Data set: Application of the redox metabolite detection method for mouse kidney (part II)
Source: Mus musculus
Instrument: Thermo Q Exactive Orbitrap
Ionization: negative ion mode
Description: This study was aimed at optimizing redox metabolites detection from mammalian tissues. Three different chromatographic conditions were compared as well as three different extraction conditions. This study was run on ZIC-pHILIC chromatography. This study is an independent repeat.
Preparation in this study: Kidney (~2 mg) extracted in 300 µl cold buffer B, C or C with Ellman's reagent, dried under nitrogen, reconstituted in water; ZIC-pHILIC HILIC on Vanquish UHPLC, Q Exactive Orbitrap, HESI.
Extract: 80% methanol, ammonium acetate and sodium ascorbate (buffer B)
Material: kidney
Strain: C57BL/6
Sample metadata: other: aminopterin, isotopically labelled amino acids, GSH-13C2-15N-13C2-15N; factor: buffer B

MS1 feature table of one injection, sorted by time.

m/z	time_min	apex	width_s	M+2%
153.999	6.99	9.4e4	6	-
128.072	6.99	5.9e4	18	-
233.078	7.02	1.7e5	19	-
287.993	7.02	6.3e4	19	-
285.998	7.04	1.6e5	18	-
215.093	7.04	5.5e4	37	-
336.899	7.04	5.1e4	19	-
168.078	7.07	2.1e5	19	-
154.947	7.07	2.0e5	51	-
156.943	7.07	1.6e5	34	-
235.954	7.07	1.1e5	33	-
137.941	7.07	9.7e4	54	-
320.896	7.07	7.2e4	51	-
132.067	7.07	6.7e4	19	-
215.020	7.07	5.5e4	9	-
290.052	7.07	5.3e4	13	-
280.207	7.07	4.9e4	3	-
122.086	7.09	2.5e5	19	-
285.073	7.09	5.8e4	17	-
92.022	7.09	5.0e4	16	-
228.932	7.11	2.1e5	79	-
122.968	7.12	3.6e5	58	-
96.977	7.12	2.5e5	10	-
174.955	7.12	1.0e5	48	-
300.040	7.12	1.0e5	52	-
177.040	7.12	8.0e4	25	-
237.041	7.12	6.5e4	13	-
188.939	7.14	2.8e5	82	-
174.072	7.14	7.3e4	12	-
166.957	7.14	6.6e4	87	-
349.151	7.14	6.3e4	13	-
304.067	7.14	6.1e4	17	-
298.914	7.16	1.1e5	79	-
217.035	7.17	2.6e5	21	-
786.160	7.17	1.0e5	18	-
105.015	7.17	1.0e5	15	-
180.958	7.17	4.7e4	66	-
298.049	7.17	4.6e4	21	-
242.080	7.19	2.1e5	18	-
105.015	7.19	6.1e4	4	-
